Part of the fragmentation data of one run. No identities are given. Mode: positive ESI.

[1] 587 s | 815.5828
117.0939 ... 1
389.2597 ... 1
447.3044 ... 1
505.3476 ... 1
563.3909 ... 1
621.4313 ... 1
679.4760 ... 1
737.5221 ... 1
815.5830 ... 100

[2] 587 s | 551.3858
117.0947 ... 1
158.9676 ... 1
313.2060 ... 1
331.2173 ... 1
439.3086 ... 1
447.3047 ... 2
505.3452 ... 1
506.3530 ... 1
551.3853 ... 100

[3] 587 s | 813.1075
117.0946 ... 58
175.1369 ... 49
186.1284 ... 63
389.2600 ... 82
447.3036 ... 77
505.3475 ... 100
563.3925 ... 69
621.4351 ... 77
679.4785 ... 69
737.5248 ... 59

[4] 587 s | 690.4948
158.9676 ... 2
216.9278 ... 6
226.9574 ... 12
309.2881 ... 3
687.2125 ... 3
687.4744 ... 5
687.5552 ... 7
688.4595 ... 3
688.5528 ... 4
690.4918 ... 100

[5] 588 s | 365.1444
90.9787 ... 45
105.0365 ... 4
158.9672 ... 33
184.8944 ... 6
226.9558 ... 14
243.1032 ... 4
365.1444 ... 100

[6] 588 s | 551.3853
117.0917 ... 1
447.3037 ... 1
505.3500 ... 1
549.7172 ... 1
551.3857 ... 100

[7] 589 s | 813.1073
117.0937 ... 67
175.1370 ... 50
186.1281 ... 50
389.2600 ... 65
447.3029 ... 88
505.3479 ... 70
563.3884 ... 100
621.4336 ... 72
679.4754 ... 65
737.5177 ... 57

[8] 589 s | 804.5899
117.0933 ... 26
389.2596 ... 31
447.3030 ... 28
505.3474 ... 31
563.3931 ... 26
621.4327 ... 27
679.4761 ... 23
801.0604 ... 25
801.5600 ... 23
802.9080 ... 100

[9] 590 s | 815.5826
117.0937 ... 1
389.2602 ... 1
447.3025 ... 1
505.3463 ... 1
563.3884 ... 1
621.4333 ... 1
679.4772 ... 1
815.5825 ... 100

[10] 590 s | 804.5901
117.0932 ... 27
389.2610 ... 28
447.3051 ... 34
505.3473 ... 30
563.3894 ... 31
621.4323 ... 23
679.4751 ... 27
801.0612 ... 66
801.5641 ... 42
802.9087 ... 100

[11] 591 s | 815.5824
117.0937 ... 1
389.2609 ... 1
447.3040 ... 1
505.3472 ... 1
563.3900 ... 1
621.4315 ... 1
679.4763 ... 1
815.5829 ... 100

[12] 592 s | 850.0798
814.5751 ... 3
815.0731 ... 2
815.5836 ... 100
816.0845 ... 82
816.5866 ... 48
817.0861 ... 17
817.5878 ... 5

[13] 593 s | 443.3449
90.9801 ... 2
259.0369 ... 5
315.1042 ... 3
389.1733 ... 5
441.3264 ... 6
443.3445 ... 100

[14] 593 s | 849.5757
814.5732 ... 3
815.0731 ... 3
815.5828 ... 100
816.0829 ... 90
816.5858 ... 53
817.0886 ... 18
817.5870 ... 5
818.0892 ... 2
845.6116 ... 5
846.1052 ... 4

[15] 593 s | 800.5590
117.0931 ... 3
175.1366 ... 4
389.2581 ... 4
447.3044 ... 5
505.3445 ... 5
563.3917 ... 5
621.4354 ... 5
679.4760 ... 4
737.5186 ... 3
800.5590 ... 100

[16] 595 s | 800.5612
117.0930 ... 2
175.1370 ... 2
389.2591 ... 2
447.3039 ... 2
505.3439 ... 2
563.3876 ... 2
621.4323 ... 3
679.4806 ... 2
797.5622 ... 2
800.5586 ... 100

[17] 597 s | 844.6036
117.0938 ... 1
175.1378 ... 1
186.1302 ... 1
563.3904 ... 1
679.4741 ... 1
815.5826 ... 7
816.0825 ... 4
816.5893 ... 1
841.6002 ... 1
844.6052 ... 100

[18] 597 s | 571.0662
90.9781 ... 2
129.9902 ... 2
158.9681 ... 2
226.9580 ... 2
322.8715 ... 2
337.1131 ... 2
551.3896 ... 2
551.7246 ... 2
569.3271 ... 2
571.0684 ... 100

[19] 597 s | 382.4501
381.1458 ... 4
382.4507 ... 100

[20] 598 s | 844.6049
117.0935 ... 1
389.2618 ... 1
447.3056 ... 1
505.3498 ... 1
563.3905 ... 1
621.4357 ... 1
679.4793 ... 1
815.5836 ... 1
816.0876 ... 1
844.6050 ... 100

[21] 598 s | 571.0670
90.9792 ... 1
158.9672 ... 1
226.9550 ... 1
322.8712 ... 1
389.2617 ... 1
390.8654 ... 1
409.2817 ... 1
447.3019 ... 1
505.3470 ... 1
571.0677 ... 100

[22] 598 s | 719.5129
226.9565 ... 9
330.8949 ... 4
398.8819 ... 5
684.4884 ... 3
705.0190 ... 3
716.9958 ... 3
717.3126 ... 3
717.4381 ... 3
717.5048 ... 12
719.5114 ... 100

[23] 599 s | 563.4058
90.9785 ... 23
117.0942 ... 12
158.9675 ... 52
226.9560 ... 100
380.2540 ... 18
389.2618 ... 16
438.2973 ... 12
447.3036 ... 13
561.3706 ... 9
561.4237 ... 87

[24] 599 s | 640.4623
158.9669 ... 13
216.9290 ... 8
226.9588 ... 8
325.2114 ... 13
337.1109 ... 19
390.8683 ... 13
637.4627 ... 25
637.9695 ... 9
638.4567 ... 17
640.4621 ... 100

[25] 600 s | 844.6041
117.0937 ... 1
389.2625 ... 1
447.3029 ... 1
505.3468 ... 1
563.3909 ... 1
621.4317 ... 1
679.4789 ... 1
844.6057 ... 100

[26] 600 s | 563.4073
90.9778 ... 24
158.9679 ... 56
226.9561 ... 100
331.2153 ... 17
380.2574 ... 22
389.2623 ... 48
409.2793 ... 22
438.2956 ... 20
447.3054 ... 40
561.4269 ... 81

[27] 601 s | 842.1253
117.0939 ... 65
157.1085 ... 51
226.9576 ... 55
389.2602 ... 67
447.3048 ... 100
505.3472 ... 91
563.3901 ... 85
621.4323 ... 84
679.4824 ... 73
737.5197 ... 70

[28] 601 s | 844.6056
175.1372 ... 1
389.2624 ... 1
447.3042 ... 1
505.3474 ... 1
563.3896 ... 1
621.4342 ... 1
679.4757 ... 1
737.5226 ... 1
844.6053 ... 100

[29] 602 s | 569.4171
90.9783 ... 30
158.9680 ... 71
226.9571 ... 100
313.2056 ... 13
389.2585 ... 16
447.3062 ... 20
505.3464 ... 14
563.3868 ... 15
566.4100 ... 18
566.9036 ... 15

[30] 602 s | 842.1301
117.0935 ... 62
175.1378 ... 60
389.2602 ... 88
447.3055 ... 97
505.3489 ... 79
563.3907 ... 100
621.4329 ... 89
679.4796 ... 90
737.5192 ... 70
795.5674 ... 56

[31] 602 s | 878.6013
843.5942 ... 2
844.6054 ... 100
845.1069 ... 87
845.6089 ... 51
846.1098 ... 20
846.6124 ... 5

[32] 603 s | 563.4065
117.0940 ... 29
158.9675 ... 59
226.9572 ... 100
331.2215 ... 23
380.2553 ... 22
389.2602 ... 44
409.2766 ... 32
438.2990 ... 30
447.3059 ... 54
505.3516 ... 23

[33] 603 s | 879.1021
844.6053 ... 100
845.1069 ... 83
845.6083 ... 42
846.1071 ... 18
846.6093 ... 5

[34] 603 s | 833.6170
117.0934 ... 17
389.2607 ... 19
447.3043 ... 25
505.3476 ... 21
563.3898 ... 17
621.4330 ... 18
829.5779 ... 31
830.0838 ... 100
830.5847 ... 75
831.0857 ... 29

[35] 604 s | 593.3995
570.7330 ... 100
571.0112 ... 7
571.0670 ... 95
571.4052 ... 59
571.7385 ... 15
590.0891 ... 11
590.4272 ... 14
590.7497 ... 12
591.0882 ... 7
591.4269 ... 8

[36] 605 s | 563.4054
158.9678 ... 71
226.9568 ... 100
380.2532 ... 33
389.2607 ... 46
409.2769 ... 48
438.2983 ... 41
447.3062 ... 46
505.3483 ... 30
561.0523 ... 28
561.3915 ... 36

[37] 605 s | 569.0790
90.9779 ... 14
158.9683 ... 48
226.9573 ... 100
331.2184 ... 10
389.2586 ... 15
447.3035 ... 13
505.3456 ... 10
563.3908 ... 12
566.4047 ... 18
566.9064 ... 8

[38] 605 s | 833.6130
117.0934 ... 10
175.1369 ... 9
447.3038 ... 10
505.3486 ... 11
621.4339 ... 9
679.4773 ... 8
829.5818 ... 36
830.0826 ... 100
830.5847 ... 63
831.0878 ... 23

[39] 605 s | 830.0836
117.0938 ... 8
175.1377 ... 5
389.2599 ... 6
447.3026 ... 7
505.3470 ... 8
563.3884 ... 7
621.4335 ... 5
679.4780 ... 5
737.5239 ... 5
830.0835 ... 100

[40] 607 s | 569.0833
90.9789 ... 19
117.0941 ... 9
158.9677 ... 48
226.9567 ... 100
389.2614 ... 17
447.3048 ... 13
563.3911 ... 9
566.3997 ... 22
566.9075 ... 17
567.4108 ... 10

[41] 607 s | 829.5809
175.1362 ... 4
226.9560 ... 4
447.3039 ... 4
505.3472 ... 3
563.3895 ... 3
621.4345 ... 3
679.4789 ... 4
803.2468 ... 4
803.5743 ... 5
829.5802 ... 100

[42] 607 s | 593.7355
158.9667 ... 5
570.7304 ... 53
571.0673 ... 62
571.4060 ... 32
571.7302 ... 11
590.0845 ... 15
590.4158 ... 100
590.7487 ... 80
591.0801 ... 21
591.4200 ... 16

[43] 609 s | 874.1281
226.9565 ... 2
447.3037 ... 1
679.4772 ... 1
844.6043 ... 29
845.1055 ... 20
845.6088 ... 11
846.1030 ... 2
871.5939 ... 1
872.6128 ... 4
874.1282 ... 100

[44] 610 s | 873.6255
117.0935 ... 1
226.9579 ... 2
447.3022 ... 1
621.4352 ... 1
679.4788 ... 1
737.5215 ... 1
844.6052 ... 4
845.1055 ... 4
845.6086 ... 1
873.6268 ... 100

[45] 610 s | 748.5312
226.9594 ... 4
270.9821 ... 3
744.8625 ... 9
745.1967 ... 16
745.5336 ... 18
745.8630 ... 7
746.1891 ... 9
746.5185 ... 9
746.8468 ... 4
748.5347 ... 100

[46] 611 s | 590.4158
380.2552 ... 1
389.2566 ... 1
409.2784 ... 1
447.2993 ... 1
570.7328 ... 1
587.5610 ... 1
588.4168 ... 1
588.5660 ... 1
590.4160 ... 100

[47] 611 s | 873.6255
117.0941 ... 1
447.3028 ... 1
505.3464 ... 1
563.3903 ... 1
621.4362 ... 1
679.4772 ... 1
737.5217 ... 1
844.6069 ... 1
845.1061 ... 1
873.6270 ... 100

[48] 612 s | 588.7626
117.0939 ... 59
158.9681 ... 41
313.2048 ... 38
380.2573 ... 40
389.2607 ... 78
409.2752 ... 43
447.3031 ... 100
467.3276 ... 38
505.3450 ... 76
563.3918 ... 71

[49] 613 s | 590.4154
389.2600 ... 1
447.3020 ... 1
563.3922 ... 1
587.5634 ... 1
590.4158 ... 100

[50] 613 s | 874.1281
389.2611 ... 1
447.3067 ... 1
505.3457 ... 1
563.3907 ... 1
621.4351 ... 1
679.4749 ... 1
737.5213 ... 1
795.5645 ... 1
872.6177 ... 3
874.1287 ... 100

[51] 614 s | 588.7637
371.2445 ... 32
380.2575 ... 33
389.2622 ... 70
409.2785 ... 35
438.3010 ... 40
447.3044 ... 100
467.3194 ... 33
505.3440 ... 72
506.3493 ... 35
563.3890 ... 60

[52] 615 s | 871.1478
117.0936 ... 61
175.1356 ... 55
389.2607 ... 68
447.3039 ... 98
505.3474 ... 91
563.3902 ... 93
621.4327 ... 100
679.4817 ... 83
737.5191 ... 99
795.5648 ... 73

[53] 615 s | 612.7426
226.9573 ... 3
590.0808 ... 100
590.4156 ... 88
590.7497 ... 55
591.0862 ... 19
591.4228 ... 6
591.7463 ... 2
609.4249 ... 2
610.0973 ... 2
610.4366 ... 3

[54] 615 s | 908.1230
226.9563 ... 3
873.6261 ... 100
874.1286 ... 93
874.6295 ... 45
875.1320 ... 22
875.6288 ... 7

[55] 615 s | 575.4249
90.9787 ... 5
108.0882 ... 8
175.1372 ... 6
261.1155 ... 8
337.1166 ... 12
447.3017 ... 6
505.3488 ... 5
573.1843 ... 7
573.4130 ... 17
575.4298 ... 100

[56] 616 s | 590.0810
447.3031 ... 1
590.0809 ... 100

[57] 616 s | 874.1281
447.3050 ... 1
505.3445 ... 1
563.3895 ... 1
621.4346 ... 1
679.4774 ... 1
795.5661 ... 1
872.6202 ... 2
874.1284 ... 100

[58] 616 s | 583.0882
117.0936 ... 45
313.2055 ... 49
380.2547 ... 65
389.2607 ... 67
409.2777 ... 91
438.3009 ... 77
447.3029 ... 100
467.3232 ... 57
580.0672 ... 66
580.3978 ... 70

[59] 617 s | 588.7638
313.2068 ... 43
380.2579 ... 45
389.2597 ... 96
409.2751 ... 47
447.3047 ... 100
448.3107 ... 34
467.3173 ... 48
496.3406 ... 41
505.3494 ... 77
563.3895 ... 68

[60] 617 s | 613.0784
216.9270 ... 3
590.0801 ... 83
590.4149 ... 100
590.6941 ... 3
590.7502 ... 51
591.0854 ... 21
591.4174 ... 7
609.7668 ... 6
610.0918 ... 7
610.4335 ... 4

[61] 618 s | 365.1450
90.9785 ... 65
158.9680 ... 42
184.8916 ... 3
226.9569 ... 20
243.1049 ... 7
365.1447 ... 100

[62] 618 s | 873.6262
447.3010 ... 1
505.3453 ... 1
563.3876 ... 1
621.4330 ... 1
679.4764 ... 1
737.5199 ... 1
873.6255 ... 100

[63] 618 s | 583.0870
380.2563 ... 65
389.2615 ... 79
409.2786 ... 74
438.2988 ... 78
447.3020 ... 100
467.3204 ... 55
505.3455 ... 45
580.0638 ... 74
580.3972 ... 77
580.7364 ... 62

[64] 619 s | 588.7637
117.0925 ... 27
331.2203 ... 40
389.2605 ... 91
409.2779 ... 28
438.2988 ... 41
447.3019 ... 98
467.3161 ... 32
505.3488 ... 100
525.3640 ... 28
563.3885 ... 71

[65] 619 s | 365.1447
90.9785 ... 74
129.9907 ... 3
158.9672 ... 32
226.9566 ... 12
243.1083 ... 5
363.2274 ... 3
365.1437 ... 100

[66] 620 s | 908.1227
226.9572 ... 4
362.9354 ... 2
873.6260 ... 100
874.1276 ... 89
874.6294 ... 47
875.1279 ... 21
875.6349 ... 7

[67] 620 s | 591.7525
590.0804 ... 100

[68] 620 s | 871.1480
175.1367 ... 50
186.1271 ... 43
389.2584 ... 52
447.3033 ... 93
505.3466 ... 75
563.3904 ... 83
621.4315 ... 100
679.4758 ... 99
737.5189 ... 65
795.5673 ... 51

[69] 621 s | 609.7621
158.9688 ... 2
226.9574 ... 2
590.0794 ... 36
590.4177 ... 28
590.7515 ... 15
591.0829 ... 6
591.4207 ... 3
607.9275 ... 2
608.1774 ... 3
609.7621 ... 100

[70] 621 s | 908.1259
226.9568 ... 8
362.9353 ... 6
430.9234 ... 5
873.6263 ... 100
874.1279 ... 83
874.6303 ... 50
875.1306 ... 18
875.6360 ... 8
904.1507 ... 10
904.6580 ... 5

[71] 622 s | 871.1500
157.1070 ... 74
186.1297 ... 67
389.2581 ... 69
447.3025 ... 100
505.3496 ... 93
563.3889 ... 86
621.4339 ... 97
679.4760 ... 99
737.5231 ... 79
795.5566 ... 67

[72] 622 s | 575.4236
158.9705 ... 5
216.9270 ... 5
226.9548 ... 6
261.1505 ... 7
337.1151 ... 12
573.1979 ... 5
573.4095 ... 10
573.4522 ... 6
573.8553 ... 6
575.4267 ... 100

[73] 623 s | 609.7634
117.0929 ... 1
389.2640 ... 1
409.2788 ... 1
438.2986 ... 1
590.0814 ... 4
590.4138 ... 3
590.7497 ... 2
607.9232 ... 1
608.1777 ... 1
609.7628 ... 100

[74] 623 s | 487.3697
80.9483 ... 3
90.9771 ... 7
158.9666 ... 16
216.9276 ... 11
217.0863 ... 3
218.9237 ... 4
226.9562 ... 14
485.3538 ... 9
487.3723 ... 100

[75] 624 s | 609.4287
389.2606 ... 1
447.3009 ... 1
563.3881 ... 1
590.0816 ... 1
590.4159 ... 1
609.4282 ... 100

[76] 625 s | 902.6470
226.9578 ... 1
447.3000 ... 1
505.3466 ... 1
563.3921 ... 1
621.4305 ... 1
680.4793 ... 1
737.5183 ... 1
873.6268 ... 2
874.1218 ... 1
902.6475 ... 100

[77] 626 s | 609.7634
389.2608 ... 1
447.3055 ... 1
505.3505 ... 1
563.3915 ... 1
609.7631 ... 100

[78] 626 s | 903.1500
226.9563 ... 1
447.3017 ... 1
505.3474 ... 1
563.3876 ... 1
621.4304 ... 1
679.4803 ... 1
737.5135 ... 1
873.6256 ... 1
901.6390 ... 3
903.1503 ... 100

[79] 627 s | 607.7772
117.0934 ... 43
186.1282 ... 38
265.9703 ... 38
389.2617 ... 89
409.2775 ... 48
438.3005 ... 54
447.3029 ... 100
467.3185 ... 62
505.3463 ... 83
563.3885 ... 56

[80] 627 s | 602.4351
117.0941 ... 38
380.2560 ... 52
389.2607 ... 57
409.2755 ... 63
438.2989 ... 68
447.3022 ... 73
505.3455 ... 39
599.4143 ... 100
599.7495 ... 94
600.0814 ... 42

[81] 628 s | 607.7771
313.2038 ... 35
331.2192 ... 44
380.2531 ... 42
389.2583 ... 86
409.2779 ... 49
438.2980 ... 36
447.3030 ... 100
467.3227 ... 41
505.3458 ... 90
563.3922 ... 60

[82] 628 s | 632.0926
90.9780 ... 3
158.9680 ... 6
226.9560 ... 16
609.0911 ... 2
609.4295 ... 98
609.7633 ... 100
610.0983 ... 63
610.4316 ... 26
610.7681 ... 7

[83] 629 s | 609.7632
389.2599 ... 1
447.3029 ... 1
505.3455 ... 1
563.3903 ... 1
609.7629 ... 100

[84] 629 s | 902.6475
117.0936 ... 1
389.2590 ... 1
447.3055 ... 1
505.3440 ... 1
563.3878 ... 1
621.4357 ... 1
679.4731 ... 1
737.5159 ... 1
795.5638 ... 1
902.6481 ... 100

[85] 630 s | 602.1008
380.2562 ... 65
389.2602 ... 86
409.2768 ... 84
438.2991 ... 65
438.8028 ... 40
447.3018 ... 74
467.3199 ... 59
599.4132 ... 99
599.7479 ... 100
600.0826 ... 53

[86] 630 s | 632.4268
158.9676 ... 6
226.9570 ... 14
609.4287 ... 88
609.7631 ... 100
610.0984 ... 65
610.4314 ... 26
610.7682 ... 10
611.0988 ... 2
629.1110 ... 3
629.4456 ... 3

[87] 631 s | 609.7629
447.3025 ... 1
609.7628 ... 100

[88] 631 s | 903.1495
447.3060 ... 1
563.3925 ... 1
621.4311 ... 1
679.4747 ... 1
737.5197 ... 1
901.6393 ... 1
903.1497 ... 100

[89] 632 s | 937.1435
226.9570 ... 2
902.6476 ... 100
903.1500 ... 95
903.6518 ... 53
904.1538 ... 25
904.6547 ... 7

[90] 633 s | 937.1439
226.9567 ... 2
902.6485 ... 100
903.1494 ... 95
903.6501 ... 47
904.1534 ... 23
904.6522 ... 7
905.1597 ... 2

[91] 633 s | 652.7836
226.9557 ... 10
337.1129 ... 100
338.1136 ... 17
609.4296 ... 40
609.7649 ... 46
610.0955 ... 31
610.4312 ... 12
628.7776 ... 18
629.1097 ... 19
652.7842 ... 61

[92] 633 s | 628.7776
158.9667 ... 3
218.9257 ... 3
226.9575 ... 6
317.1821 ... 2
609.4291 ... 100
609.7638 ... 87
610.0969 ... 48
610.4307 ... 18
610.7640 ... 4
628.7768 ... 55

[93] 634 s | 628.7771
158.9684 ... 3
218.9240 ... 3
226.9554 ... 4
317.1802 ... 3
609.4290 ... 76
609.7632 ... 73
610.0984 ... 42
610.4323 ... 16
610.7685 ... 4
628.7767 ... 100

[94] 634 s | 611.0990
609.4286 ... 100

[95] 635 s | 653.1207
226.9572 ... 16
337.1129 ... 100
338.1186 ... 16
609.4282 ... 40
609.7634 ... 31
610.1004 ... 18
628.7747 ... 30
629.1091 ... 44
629.4471 ... 27
653.1188 ... 86

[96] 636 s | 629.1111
158.9676 ... 1
218.9210 ... 1
226.9565 ... 2
317.1796 ... 1
609.4287 ... 23
609.7648 ... 17
610.0974 ... 8
610.4314 ... 5
621.4335 ... 1
629.1119 ... 100

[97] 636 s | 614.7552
158.9688 ... 21
216.9288 ... 26
218.9220 ... 22
226.9561 ... 24
610.4255 ... 20
610.7672 ... 32
611.1019 ... 67
611.4357 ... 73
611.7733 ... 32
614.7535 ... 100

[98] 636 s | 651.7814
226.9557 ... 19
337.1133 ... 100
338.1147 ... 24
609.4305 ... 21
609.7664 ... 22
628.7787 ... 92
629.1108 ... 95
629.4453 ... 52
629.7838 ... 18
649.6913 ... 13

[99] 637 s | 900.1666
117.0934 ... 31
186.1293 ... 31
226.9566 ... 100
352.9065 ... 27
362.9344 ... 30
420.8940 ... 31
447.3037 ... 35
563.3906 ... 41
621.4370 ... 39
737.5237 ... 40

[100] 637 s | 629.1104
218.9254 ... 1
226.9579 ... 1
447.3049 ... 1
505.3458 ... 1
563.3899 ... 1
609.4275 ... 6
609.7628 ... 6
610.0988 ... 2
610.4302 ... 1
629.1104 ... 100

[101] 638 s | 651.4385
226.9558 ... 6
337.1127 ... 39
338.1162 ... 8
628.1061 ... 5
628.7771 ... 83
629.1122 ... 100
629.4459 ... 57
629.7827 ... 24
630.1198 ... 8
649.4597 ... 4

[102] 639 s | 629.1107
389.2603 ... 1
563.3905 ... 1
609.4294 ... 1
609.7643 ... 1
610.0989 ... 1
621.4321 ... 1
629.1104 ... 100

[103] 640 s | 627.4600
216.9279 ... 76
226.9559 ... 100
389.2605 ... 73
438.3004 ... 52
447.3007 ... 63
467.3214 ... 43
505.3482 ... 59
563.3849 ... 51
609.4266 ... 47
621.4344 ... 61

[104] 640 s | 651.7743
226.9566 ... 4
337.1120 ... 19
338.1142 ... 3
628.1017 ... 5
628.7762 ... 92
629.1097 ... 100
629.4465 ... 74
629.7805 ... 30
630.1135 ... 10
630.4489 ... 3

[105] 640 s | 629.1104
389.2600 ... 1
447.3028 ... 1
505.3490 ... 1
563.3885 ... 1
621.4358 ... 1
629.1104 ... 100

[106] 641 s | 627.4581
226.9558 ... 73
380.2567 ... 78
389.2589 ... 100
409.2781 ... 68
438.3002 ... 55
447.3017 ... 97
467.3214 ... 61
505.3462 ... 84
563.3867 ... 86
621.4333 ... 91

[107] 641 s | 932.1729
117.0918 ... 1
226.9583 ... 1
389.2600 ... 1
505.3521 ... 1
563.3919 ... 1
621.4323 ... 1
737.5225 ... 1
795.5665 ... 1
930.6658 ... 3
932.1704 ... 100

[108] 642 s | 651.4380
226.9563 ... 2
337.1121 ... 11
628.7766 ... 88
629.1104 ... 100
629.4451 ... 62
629.7792 ... 27
630.1151 ... 8
630.4493 ... 3

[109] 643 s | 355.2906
80.9501 ... 10
90.9782 ... 14
158.9674 ... 4
216.9282 ... 5
353.2238 ... 3
355.2904 ... 100

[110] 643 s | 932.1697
117.0927 ... 1
226.9576 ... 1
447.3040 ... 1
621.4355 ... 1
679.4716 ... 1
737.5160 ... 1
795.5634 ... 1
853.6138 ... 1
930.6561 ... 2
932.1708 ... 100

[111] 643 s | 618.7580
351.2332 ... 26
380.2579 ... 32
389.2587 ... 41
409.2769 ... 45
438.2991 ... 48
447.3038 ... 38
467.3183 ... 34
496.3422 ... 30
540.0171 ... 31
618.7618 ... 100

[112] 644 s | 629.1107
447.3041 ... 1
621.4330 ... 1
629.1102 ... 100

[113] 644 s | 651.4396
337.1124 ... 7
628.7766 ... 88
629.1104 ... 100
629.4453 ... 62
629.7797 ... 24
630.1144 ... 9

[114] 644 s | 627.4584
226.9572 ... 51
380.2544 ... 44
389.2604 ... 100
409.2758 ... 56
438.2987 ... 55
447.3026 ... 95
467.3183 ... 52
505.3465 ... 98
563.3882 ... 82
621.4322 ... 100

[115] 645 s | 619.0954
371.2480 ... 29
380.2551 ... 52
389.2606 ... 48
409.2774 ... 59
438.2998 ... 54
438.8008 ... 31
447.3031 ... 54
467.3183 ... 56
505.3470 ... 30
619.0933 ... 100

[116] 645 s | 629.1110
628.1054 ... 1
628.4393 ... 1
628.7759 ... 91
629.1106 ... 100
629.4448 ... 64

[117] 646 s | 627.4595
226.9566 ... 41
380.2558 ... 38
389.2601 ... 84
409.2752 ... 47
438.2971 ... 56
447.3036 ... 100
467.3203 ... 47
505.3456 ... 64
563.3903 ... 67
621.4321 ... 83

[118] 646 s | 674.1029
226.9568 ... 8
265.9684 ... 9
628.7767 ... 75
629.1104 ... 100
629.4456 ... 58
629.7779 ... 26
630.1101 ... 10
648.4597 ... 9
672.1340 ... 56
672.4651 ... 62

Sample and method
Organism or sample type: Homo sapiens
MS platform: impact
Material: Urine
Method: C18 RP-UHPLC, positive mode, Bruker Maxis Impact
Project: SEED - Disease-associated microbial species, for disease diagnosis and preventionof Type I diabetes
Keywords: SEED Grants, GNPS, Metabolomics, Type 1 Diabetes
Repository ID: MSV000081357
